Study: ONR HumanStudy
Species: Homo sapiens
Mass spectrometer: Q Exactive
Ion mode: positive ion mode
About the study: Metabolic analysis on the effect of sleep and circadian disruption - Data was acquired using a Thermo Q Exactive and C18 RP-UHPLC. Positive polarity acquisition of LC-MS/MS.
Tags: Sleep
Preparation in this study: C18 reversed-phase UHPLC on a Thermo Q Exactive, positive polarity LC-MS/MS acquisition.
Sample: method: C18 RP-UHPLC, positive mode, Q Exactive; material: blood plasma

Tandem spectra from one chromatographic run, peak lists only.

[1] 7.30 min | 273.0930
58.9432 1
82.0925 1
135.0823 1
150.1042 2
273.0937 100

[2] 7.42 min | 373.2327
90.9765 95
239.0059 5
298.3197 5
310.2382 5
327.2261 100
328.2343 20
346.8077 5

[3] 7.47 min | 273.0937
67.9191 1
75.0313 1
86.0612 1
150.1039 3
273.0938 100

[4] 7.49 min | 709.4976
76.1112 4
88.9015 4
90.9775 23
156.0997 4
184.0745 15
244.7639 5
333.3847 5
626.0588 5
641.5117 100
642.5137 39
643.5384 7

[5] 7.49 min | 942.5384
57.0705 2
81.0705 4
86.0963 43
93.0704 3
95.0862 4
110.9761 2
122.9217 2
146.9818 100
168.8561 2
623.5133 11
624.5118 3
627.0060 3
808.5861 3

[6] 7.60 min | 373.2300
51.9077 4
81.8847 4
90.9765 100
91.9294 4
124.9453 5
191.1839 4
269.8442 5
327.2255 98
328.2341 18

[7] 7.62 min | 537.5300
281.2943 33
282.2488 5
282.2774 100
283.2810 22
299.3045 23

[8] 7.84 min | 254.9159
55.9352 11
84.9597 21
113.9652 11
155.9747 26
159.9709 7
169.9348 7
183.9122 15
197.8936 10
201.9227 13
203.9408 10
204.9355 14
213.9226 100
214.9253 10
215.9011 14
221.9658 11
226.9574 9
231.9022 9
231.9324 28
232.9314 23
236.9387 17
250.9379 17
251.9306 8
